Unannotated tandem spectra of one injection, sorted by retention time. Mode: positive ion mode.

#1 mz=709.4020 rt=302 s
709.4002:100 671.3814:6 651.3934:7 592.0989:6 495.2339:6 463.2701:5 414.2611:10 413.2778:11 401.2209:6 391.2737:5 351.1608:6 243.1437:7 229.1471:7 200.8804:6

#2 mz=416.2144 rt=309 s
282.1368:4 135.0812:17 120.0827:11 119.0855:100 107.0844:5

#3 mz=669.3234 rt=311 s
669.3285:16 400.2163:6 371.1816:7 359.1497:6 358.1629:16 357.1452:100 355.1436:6 343.1321:19 335.1656:15 305.1750:5 245.9879:5 188.2388:7 183.1242:7 167.1062:6

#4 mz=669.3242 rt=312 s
669.3147:10 622.0447:11 535.2596:10 375.1736:8 358.1528:16 357.1480:100 357.0692:8 351.3006:9 343.1348:20 309.8450:8 243.1200:9 221.1442:8 199.1929:8 155.0511:12

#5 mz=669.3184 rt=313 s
471.0639:9 375.1552:22 359.1375:10 358.1570:34 357.1453:100 355.6754:8 343.1349:16 335.1703:10 315.1973:8 279.8138:10 252.2009:8 135.1201:8 134.9973:11 133.0703:13

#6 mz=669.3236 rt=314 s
669.3239:12 667.3972:11 595.0517:7 551.0447:11 395.1773:9 358.1526:64 357.1462:100 343.1307:29 338.1695:8 320.1275:8 295.1760:9 155.1011:12 149.0969:9 138.0521:7

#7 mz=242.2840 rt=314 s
242.2808:100 227.0882:6 202.2193:12 184.9209:8 181.1560:9 171.0072:5 139.1155:5 85.1007:6

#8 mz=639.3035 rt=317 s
639.2969:100 637.2860:14 581.2741:18 580.2756:12 579.2602:17 559.2766:20 373.0212:12 263.1570:12 259.1804:10 199.1500:19 169.1067:11 159.1206:10 143.0844:19 129.0702:10

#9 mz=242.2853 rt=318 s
242.2878:100 85.1007:11

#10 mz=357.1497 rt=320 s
357.1449:100 355.2127:3 341.2619:5 338.2078:5 335.1577:5 333.1991:8 311.0943:5 168.0553:6 119.0857:6

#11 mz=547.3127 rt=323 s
547.3071:100 545.3515:17 545.2285:15 501.0950:8 498.2333:12 341.2659:12 235.0997:10 229.1282:11 188.9252:9 147.1185:7 134.1087:11 132.0465:7 110.0619:9 79.0204:8

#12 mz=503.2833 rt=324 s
503.2833:100 473.1124:7 462.7890:8 458.1719:12 457.2809:8 440.1467:13 325.6923:6 247.1785:9 231.0998:9 207.1151:6 187.1432:6 120.0753:7 118.9992:6 91.0587:6

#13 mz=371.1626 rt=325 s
371.1658:100 362.9207:7 346.2195:12 328.2066:9 287.9541:6 276.9471:6 268.2624:9 245.1473:6 232.9225:8 145.1049:7 133.0998:9 124.9701:7 91.0553:18 85.0060:14

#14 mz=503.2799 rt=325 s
503.2807:100 458.1627:18 440.1616:12 438.1539:10 380.8890:12 368.2163:9 363.0844:10 361.2310:14 357.1709:15 161.1398:10 154.0838:9 145.1074:13 97.1032:12 97.0617:9

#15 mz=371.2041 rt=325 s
371.2027:100 369.1969:4 369.0324:3 349.0032:3 346.2133:5 313.2290:4 229.9073:4 185.0259:4 143.0153:4 101.0588:4 85.1020:4 77.0031:4

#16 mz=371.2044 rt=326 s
371.2058:100 346.2059:6 286.0168:4 275.2612:4 268.2524:4 261.2723:4 258.9941:7 258.1631:7 199.9759:4 193.1422:5 141.1007:4 138.1001:5 107.9681:5 89.0573:4

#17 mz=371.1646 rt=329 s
371.1631:100 369.1355:8 349.0031:11 348.0016:8 329.9974:5 328.2001:13 326.3074:4 312.3262:5 311.2224:6 268.7843:6 260.1991:5 207.1174:5 190.1261:9 169.0288:6

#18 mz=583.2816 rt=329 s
583.2772:98 581.2913:100 576.8005:11 558.0311:10 524.2655:9 523.2557:22 521.2719:16 492.1264:9 403.2258:9 343.1943:9 279.8025:11 188.1029:9 159.1162:9 145.1022:14

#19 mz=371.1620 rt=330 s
371.1622:100 347.2032:6 336.3263:8 336.2317:8 311.2246:9 247.1227:5 231.1796:7 205.1664:10 203.1688:7 173.0931:6 149.0955:7 119.0827:6 93.0724:6 83.0859:10

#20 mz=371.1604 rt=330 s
371.1612:100 369.3940:4 369.2983:5 352.1812:5 350.0037:6 348.9898:6 347.2221:5 338.9972:5 328.0040:6 327.2020:5 253.1911:8 249.1871:5 246.9206:7 124.0858:4

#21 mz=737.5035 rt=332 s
737.5070:100 735.3104:5 734.8948:6 734.3613:5 733.9921:5 732.4195:5 711.3500:7 551.8770:5 439.2090:5 423.1528:6 421.1302:5 324.1977:5 121.0712:5 113.0072:5

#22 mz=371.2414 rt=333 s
371.2412:100 326.2036:1 321.7019:1 260.1171:1 259.1220:1 251.2026:1 236.2769:1 207.1479:1 188.0837:1 172.0894:1 169.1235:1 150.0980:1

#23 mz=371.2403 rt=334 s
371.2407:100 360.0080:1 348.2216:1 346.2124:1 290.0277:1 285.0160:1 233.1579:1 131.0964:1

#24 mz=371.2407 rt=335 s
371.2416:100 358.0098:2 355.0679:1 348.6971:2 282.1980:2 251.1980:1 227.1201:1 162.1390:1 143.0520:1 107.0712:1

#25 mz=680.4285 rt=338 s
680.4280:100 677.3136:3 661.3155:3 644.7551:3 621.2953:5 543.4333:3 507.2776:5 505.3329:4 501.2430:3 371.1747:3 357.1405:5 278.1640:4 201.1759:3 199.1494:5

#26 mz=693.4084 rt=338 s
693.4035:100 639.4040:8 635.3970:6 625.4600:5 524.5540:6 419.1876:5 377.2296:5 371.1614:27 363.9505:6 351.1730:6 349.1783:11 211.1110:5 156.0992:6 135.1184:7

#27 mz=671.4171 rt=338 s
669.3135:65 668.3486:28 667.9470:12 610.3019:13 549.2761:17 349.1845:20 287.2040:15 232.1792:13 200.1705:12 199.1687:100 199.0981:18 166.0845:13 147.0889:12 134.0885:12

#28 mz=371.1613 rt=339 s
371.1620:100 359.1653:10 358.0141:7 348.2193:6 348.1656:5 346.2127:6 328.2066:8 327.1971:8 311.2862:6 299.0120:11 249.1736:7 242.1224:5 207.9211:7 189.1589:7

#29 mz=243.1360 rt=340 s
243.1362:100 240.8402:25 200.0077:18 190.1312:30 178.0605:23 90.9961:27 79.0514:22

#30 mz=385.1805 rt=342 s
385.1762:100 380.2516:7 378.4396:6 376.0634:7 369.2884:7 344.8440:5 342.2219:6 218.9750:9 204.0905:7 200.8315:18 167.1234:7 166.1717:8 136.0451:6 105.0676:11

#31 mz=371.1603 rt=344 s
371.1621:100 345.2114:7 330.1987:10 326.9958:9 265.1453:8 243.9351:7 225.2221:8 222.2175:8 215.9823:8 205.1157:9 164.9614:7 159.1219:9 138.1024:7 95.0829:8

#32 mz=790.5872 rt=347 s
790.5944:100 771.2487:51 769.1803:46 743.3184:45 741.7845:37 741.3753:51 371.1619:55 311.7020:56 246.1495:46 199.1280:43 193.1637:45 169.0933:38 117.0891:67 95.0877:39

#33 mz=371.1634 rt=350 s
371.1587:100 369.3490:5 369.2286:7 353.2474:7 333.9518:7 328.2093:5 313.9447:7 285.9896:7 259.2079:12 247.9281:5 197.0239:5 190.1342:12 163.1554:7 91.0566:8

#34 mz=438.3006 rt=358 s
433.1834:25 383.1628:30 381.2536:27 375.3009:35 318.2081:25 316.1941:24 284.3073:35 267.2929:31 266.2873:100 177.1651:68 142.0285:32 131.0823:29 105.0683:25 98.9842:45

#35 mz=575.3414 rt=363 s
575.3406:100 573.8267:11 573.2966:11 529.3317:15 529.1428:11 444.6898:11 419.0233:10 376.7323:12 317.2884:10 309.6920:12 145.0926:11 121.0645:25 109.1040:10 89.0586:12

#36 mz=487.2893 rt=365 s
487.2849:100 455.1199:9 449.1657:12 441.2851:8 421.2304:6 420.2147:6 386.1903:7 365.1285:5 340.1371:7 297.2272:5 244.9748:5 215.1318:7 175.9984:8 153.0953:7

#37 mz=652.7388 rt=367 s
652.7295:80 651.0817:50 647.0594:41 265.1678:33 221.1397:40 177.1145:32 175.0947:31 166.0899:75 155.1008:35 144.0780:29 133.0848:100 121.0674:47 89.0576:97 85.0998:40

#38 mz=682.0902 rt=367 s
682.0826:100 680.4393:50 680.0927:57 677.0788:26 674.4158:24 407.2127:18 291.2308:23 247.2060:45 188.1034:29 177.1127:39 133.0848:59 131.0725:21 124.0794:23 89.0592:92

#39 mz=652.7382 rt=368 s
652.7350:68 651.0764:48 650.7493:85 451.2379:38 247.2057:38 232.1319:35 221.1385:27 188.1060:32 177.1131:55 166.0870:33 165.0936:31 133.0847:99 127.1461:30 89.0589:100

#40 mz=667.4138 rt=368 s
667.4207:100 665.7537:61 665.4136:40 660.4144:31 374.7625:23 255.1504:23 247.2105:23 232.1330:27 221.1358:60 147.0809:26 144.0053:23 133.0875:58 124.0854:27 89.0597:63

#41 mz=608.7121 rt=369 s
608.7046:64 606.7195:48 551.2880:31 247.2056:49 230.2006:32 229.1959:46 188.1028:27 177.1113:57 159.1169:31 144.0768:26 133.0873:100 121.0640:40 89.0580:89 85.0999:29

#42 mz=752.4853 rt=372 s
752.4854:100 750.9502:3 750.4549:6 749.9515:13 749.5397:1 749.4521:12 551.3036:3 228.2045:2 227.2006:2 177.1125:2 133.0863:2

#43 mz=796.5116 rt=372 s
796.5115:100 794.4819:2 793.9763:6 793.4758:7 792.5515:3 595.3343:3 228.2042:2 227.2007:2 177.1118:1 133.0860:1

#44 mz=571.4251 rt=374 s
571.4246:8 554.3986:4 553.3944:14 228.2044:15 227.2014:100 133.0854:5 89.0594:6

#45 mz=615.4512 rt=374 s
615.4506:18 598.4249:6 597.4207:17 228.2043:15 227.2011:100 133.0856:6 89.0596:4

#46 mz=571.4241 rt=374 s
571.4238:9 554.3992:5 553.3947:14 228.2042:16 227.2007:100 89.0588:4

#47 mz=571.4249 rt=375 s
571.4254:9 554.3990:5 553.3947:15 228.2040:15 227.2008:100 89.0590:4

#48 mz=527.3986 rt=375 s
527.3963:5 510.3698:4 509.3695:16 228.2043:15 227.2010:100

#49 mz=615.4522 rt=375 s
615.4506:11 597.4200:11 228.2043:17 227.2009:100 133.0851:6 89.0598:5

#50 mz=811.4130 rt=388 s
811.4153:100 809.4137:12 808.5559:8 807.4762:8 753.4041:8 752.3961:11 751.3729:28 749.4054:7 691.3732:15 631.3430:8 451.2850:8 391.2549:8 161.1317:6 119.0826:8

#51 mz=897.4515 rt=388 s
897.4506:100 895.5708:10 895.4600:44 894.4561:17 893.4784:7 837.4200:19 835.4554:10 658.3669:7 657.3571:12 655.3851:9 595.3760:11 247.2033:8 119.0850:7 117.0638:11

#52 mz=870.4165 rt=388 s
870.4097:100 868.4888:26 868.4484:51 867.4407:50 809.3849:27 736.9047:18 614.0356:19 587.5983:20 571.3799:25 485.1134:18 227.1761:25 159.1151:25 133.0869:18 121.0695:21

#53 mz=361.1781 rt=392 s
361.1801:100 342.1944:8 299.2406:13 265.2614:13 219.1165:5 198.2094:11 186.9710:12 166.0880:7 142.9389:9 133.0336:7 123.1227:9 109.0665:10 97.0988:10 89.0584:6

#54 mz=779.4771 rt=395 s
779.4725:100 777.5056:12 776.5099:6 775.5258:11 756.7377:6 722.3849:6 543.3325:6 525.3148:7 524.9770:7 479.2610:6 437.1976:6 271.1693:8 229.2091:8 221.1391:8

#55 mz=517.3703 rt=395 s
517.3660:100 515.3289:18 514.3326:10 499.3867:11 343.0929:10 290.9795:11 289.6904:9 289.1907:12 153.1637:10 126.0732:13 119.0813:11 89.0573:9 85.1016:10 79.0529:11

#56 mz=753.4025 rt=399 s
753.4029:100 751.4210:36 749.4642:30 694.3747:12 693.3760:27 691.4061:15 593.3326:11 513.3602:10 513.3256:11 393.2781:17 325.2674:16 307.2650:14 242.2877:11 161.1340:12

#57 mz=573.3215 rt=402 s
573.3236:100 571.4617:8 570.4628:8 553.4326:9 501.3044:5 493.8396:7 265.1712:7 259.2336:6 243.1182:6 190.1677:7 177.1136:8 161.1336:9 121.1008:7 105.0695:5

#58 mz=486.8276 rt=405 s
485.2708:100 485.1060:11 478.3122:7 414.2225:8 413.2946:7 413.2518:24 271.1873:9 257.2409:10 256.2336:13 255.2309:75 239.1585:7 149.1350:7 133.0856:9 119.0867:8

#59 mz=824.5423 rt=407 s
824.5443:100 821.5869:2 820.5958:2 595.3409:2 256.2343:2 255.2317:4

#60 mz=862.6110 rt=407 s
862.6177:55 256.2367:23 255.2317:100 133.0860:12 89.0577:12 87.0445:5

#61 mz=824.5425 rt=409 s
824.5450:100 821.6019:3 821.4353:1 820.5973:3 792.3623:1 595.3242:3 520.1811:1 259.1268:1 257.2336:2 256.2361:2 255.2323:7 229.1842:1

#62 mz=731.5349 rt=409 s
731.5367:17 713.5015:7 256.2356:17 255.2318:100 133.0869:6 89.0592:7

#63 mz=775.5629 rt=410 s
775.5622:22 757.5379:6 256.2361:31 255.2320:100 133.0856:6 89.0598:7

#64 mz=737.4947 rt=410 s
737.4917:10 735.4873:100

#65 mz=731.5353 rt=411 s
731.5341:23 713.5063:5 256.2345:21 255.2322:100 133.0858:6 89.0592:5

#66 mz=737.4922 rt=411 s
737.4931:10 735.4872:100

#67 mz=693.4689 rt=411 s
693.4670:11 691.4612:100

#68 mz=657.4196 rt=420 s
657.4166:100 653.3748:11 604.5409:8 538.2098:10 519.2780:36 503.2908:20 419.3257:10 413.2510:8 389.2865:14 215.1290:14 199.1342:39 170.0567:13 133.0813:13 87.0434:9

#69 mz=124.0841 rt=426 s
124.0871:100 124.0388:16 123.1153:6 123.0908:11

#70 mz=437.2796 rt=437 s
435.3134:24 421.8377:8 420.8098:9 378.2535:9 377.2682:20 321.0305:7 319.3054:9 170.1679:7 123.1199:8 113.1309:7 111.1182:6 98.9843:100 89.0604:11 85.0994:7

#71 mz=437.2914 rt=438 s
437.2928:59 435.3632:8 435.3061:22 377.2639:6 317.2451:9 269.2581:7 203.1258:6 140.0716:7 133.0993:8 133.0740:6 127.1479:6 116.9960:7 98.9829:100 89.0573:10

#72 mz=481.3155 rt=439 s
349.0052:11 334.1548:9 331.3192:10 302.1671:13 284.2657:17 283.2610:100 235.1457:10 199.1297:15 155.0968:13 142.1600:15 133.0853:66 123.1160:9 95.0874:9 89.0583:36

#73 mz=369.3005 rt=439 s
369.3043:100 355.2956:5 160.1304:7 155.1059:5 147.1181:8 135.1156:13

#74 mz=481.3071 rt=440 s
481.3076:100 479.3426:2 363.3345:2 284.2665:8 283.2627:41 221.1404:2 210.1172:2 199.1198:2 187.1473:2 177.1123:2 163.8678:2 133.0875:10 125.1347:2 89.0599:6

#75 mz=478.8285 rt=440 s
365.1707:6 285.2874:7 283.2632:100 254.1398:7 243.1463:8 239.2371:12 223.1552:6 199.1698:6 188.1024:7 177.1616:6 159.1155:5 146.0927:6 97.1012:8 89.0633:9

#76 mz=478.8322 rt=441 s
477.3052:20 432.2513:24 357.2864:18 283.2650:100 259.1848:23 239.1615:22 232.1316:22 200.1376:22 199.1700:20 177.0778:28 175.1068:23 171.1429:28 133.0889:32 95.0864:30

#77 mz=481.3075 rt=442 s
481.3087:100 479.3452:5 478.8269:2 417.3738:2 284.2667:7 283.2661:22 239.2446:3 177.1129:2 133.0860:3 123.1140:2 111.1201:2 89.0608:2 85.1027:3 81.0668:3

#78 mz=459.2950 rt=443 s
459.2935:100 457.3524:9 443.1807:8 284.2703:15 283.2633:49 245.0891:7 239.2396:15 225.0409:7 205.1958:6 199.1704:12 162.1370:6 142.9526:9 140.0270:7 133.0855:22

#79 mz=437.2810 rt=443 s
437.2831:100 435.3132:12 377.2727:29 339.1489:11 285.2690:8 284.2613:10 283.2534:12 235.1623:9 162.8712:9 137.1333:10 134.0888:16 133.0905:14 98.9826:74 89.0578:9

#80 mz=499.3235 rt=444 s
499.3249:100 497.4055:4 497.3585:4 458.3502:4 373.2552:3 323.7538:4 287.9435:3 281.1303:3 271.1113:3 262.2681:3 261.2654:6 250.9199:3 161.1329:4 136.0030:3

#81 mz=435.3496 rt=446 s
433.2780:5 377.2653:11 377.1736:5 256.2313:14 255.2363:30 243.1351:5 229.9979:7 198.9979:10 173.9894:5 139.1104:5 116.9979:11 103.0527:6 98.9831:100 97.1022:13

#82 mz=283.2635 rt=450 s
283.2601:100 252.7921:4 249.9145:4 244.2584:3 240.9875:7 222.8932:3 218.8717:4 187.1389:4 158.9084:4 148.0885:4 125.0959:9 93.0426:7 83.0488:5

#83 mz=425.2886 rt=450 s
425.2912:100 423.3493:5 422.3755:4 354.3143:6 256.1074:8 195.1238:5 138.1359:6 133.1023:4

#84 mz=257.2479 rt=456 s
257.2479:100 184.0610:7 165.1698:7 159.1410:10 135.1139:8 117.0883:12 111.1132:10 103.0699:8 97.1012:15 97.0680:9 89.0637:11 85.1012:14 84.0802:7 79.0524:6

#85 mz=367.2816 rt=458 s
367.2843:100 365.2865:13 365.1183:6 185.0274:9 149.1324:12

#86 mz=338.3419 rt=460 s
338.3449:100 327.8999:10 321.3276:10 320.2964:11 296.2986:9 282.2817:11 268.2636:13 129.1150:10 121.1030:11 97.1009:13 97.0662:8 86.0582:10 85.0633:7 81.0725:18

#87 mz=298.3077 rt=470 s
279.2367:6 257.2706:16 256.2648:100 253.2407:5 227.0339:6 181.1642:4 99.0828:8 97.0972:6 84.0791:7

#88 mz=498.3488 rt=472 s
498.3437:27 496.3285:12 495.8899:9 495.8239:27 495.5695:19 495.3239:32 313.3092:9 312.2963:15 311.2948:100 265.1624:12 251.9507:10 155.0965:11 133.0868:36 109.1023:12

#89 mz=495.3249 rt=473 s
495.3243:100 424.4036:4 362.2263:4 312.2876:6 311.2929:58 283.1692:4 221.1480:5 177.1110:8 165.1018:4 133.0872:21 99.0791:4 98.9841:18 89.0577:20 87.0390:6

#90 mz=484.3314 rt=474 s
482.3481:32 351.1978:23 313.3000:14 312.3051:21 312.1801:14 311.2929:100 233.1707:12 231.1970:10 227.1973:10 188.1035:10 173.1548:9 166.0873:11 141.1615:13 125.1302:9

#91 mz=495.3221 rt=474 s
495.3229:100 492.5666:5 490.3351:5 485.3354:6 477.4230:5 449.3586:7 353.7970:7 312.2877:12 311.2944:27 214.1532:5 177.1160:5 155.0996:15 101.0977:5 89.0617:4

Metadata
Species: Homo sapiens
Acquired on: maXis impact HD
Extract: 90% ethanol-water
Material: stool (fecal swab)
Method: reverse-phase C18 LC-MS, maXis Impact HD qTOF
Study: American Gut Phase 1 - Metabolomics
